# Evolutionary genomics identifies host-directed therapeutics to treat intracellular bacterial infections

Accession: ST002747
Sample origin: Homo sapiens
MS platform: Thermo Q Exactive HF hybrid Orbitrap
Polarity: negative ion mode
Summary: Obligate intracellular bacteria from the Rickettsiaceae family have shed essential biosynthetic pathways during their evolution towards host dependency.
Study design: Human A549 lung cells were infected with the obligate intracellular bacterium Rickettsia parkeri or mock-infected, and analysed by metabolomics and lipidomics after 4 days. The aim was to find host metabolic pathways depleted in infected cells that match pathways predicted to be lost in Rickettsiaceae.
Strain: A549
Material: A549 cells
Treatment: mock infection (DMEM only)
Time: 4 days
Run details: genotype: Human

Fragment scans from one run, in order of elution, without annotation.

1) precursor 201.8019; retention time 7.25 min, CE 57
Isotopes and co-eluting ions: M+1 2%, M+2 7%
```
164.836:100%
166.833:30%
184.876:4%
201.802:76%
```

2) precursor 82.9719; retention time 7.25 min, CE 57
```
67.998:92%
77.107:100%
```

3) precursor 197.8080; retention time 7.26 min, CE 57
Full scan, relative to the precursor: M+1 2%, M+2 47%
```
160.842:39%
162.839:100%
197.808:88%
```

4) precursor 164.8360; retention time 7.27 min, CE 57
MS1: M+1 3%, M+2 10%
```
164.797:1%
164.800:1%
164.836:100%
164.861:1%
164.869:1%
```

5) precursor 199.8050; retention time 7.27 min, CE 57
```
162.839:97%
164.836:91%
199.805:100%
```

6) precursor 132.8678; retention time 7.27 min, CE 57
```
132.839:2%
132.868:100%
132.892:1%
132.902:1%
133.067:1%
```

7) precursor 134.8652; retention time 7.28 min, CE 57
```
134.832:1%
134.865:100%
134.892:2%
```

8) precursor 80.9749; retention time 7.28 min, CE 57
```
52.064:80%
57.005:81%
63.979:90%
65.096:76%
69.030:73%
71.933:85%
72.969:76%
73.052:100%
77.905:91%
77.972:74%
```

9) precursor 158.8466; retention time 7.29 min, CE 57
```
90.897:1%
125.153:1%
158.847:100%
```

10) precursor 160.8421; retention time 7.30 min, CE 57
```
160.801:1%
160.842:100%
160.874:2%
```

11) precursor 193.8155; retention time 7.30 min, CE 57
```
144.796:3%
158.847:100%
193.816:90%
```

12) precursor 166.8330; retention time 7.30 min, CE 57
```
132.868:2%
166.833:100%
```

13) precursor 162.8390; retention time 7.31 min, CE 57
```
162.805:1%
162.839:100%
162.883:1%
```

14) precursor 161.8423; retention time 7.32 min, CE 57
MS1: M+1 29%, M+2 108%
```
125.873:5%
157.862:6%
161.842:100%
```

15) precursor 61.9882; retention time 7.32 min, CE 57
```
61.988:100%
```

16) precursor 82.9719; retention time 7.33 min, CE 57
```
50.216:100%
59.698:94%
```

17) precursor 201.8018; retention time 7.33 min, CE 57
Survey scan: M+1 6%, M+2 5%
```
77.083:2%
82.061:2%
83.999:2%
164.836:100%
166.833:29%
184.876:8%
197.021:3%
201.802:72%
```

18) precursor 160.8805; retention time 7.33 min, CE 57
```
160.810:1%
160.842:100%
160.882:2%
```

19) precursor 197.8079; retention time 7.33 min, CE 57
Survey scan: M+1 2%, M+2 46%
```
160.842:36%
162.839:100%
197.808:82%
```

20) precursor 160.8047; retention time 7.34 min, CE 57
```
160.810:2%
160.842:100%
160.883:2%
```

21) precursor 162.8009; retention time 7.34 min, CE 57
```
162.796:1%
162.839:100%
162.872:2%
```

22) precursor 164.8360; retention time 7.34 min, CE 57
```
164.793:1%
164.836:100%
164.870:2%
```

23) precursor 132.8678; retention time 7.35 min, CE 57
```
132.831:1%
132.844:2%
132.868:100%
132.896:2%
133.067:1%
```

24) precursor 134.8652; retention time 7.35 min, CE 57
```
134.840:2%
134.865:100%
134.897:2%
```

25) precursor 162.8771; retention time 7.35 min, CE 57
```
162.798:2%
162.839:100%
162.863:1%
162.871:2%
162.888:1%
```

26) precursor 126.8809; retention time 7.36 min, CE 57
```
57.995:7%
84.000:7%
104.929:11%
126.881:100%
```

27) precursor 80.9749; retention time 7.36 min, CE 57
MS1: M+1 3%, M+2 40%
```
51.037:75%
56.000:85%
57.978:85%
62.938:70%
69.022:100%
71.024:86%
73.082:89%
```

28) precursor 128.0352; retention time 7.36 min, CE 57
```
95.959:14%
106.942:13%
128.035:100%
```

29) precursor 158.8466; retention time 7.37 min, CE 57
```
51.935:1%
158.847:100%
```

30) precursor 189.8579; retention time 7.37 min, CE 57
```
61.988:35%
69.985:2%
101.952:3%
134.897:2%
143.865:100%
161.876:54%
189.857:12%
```
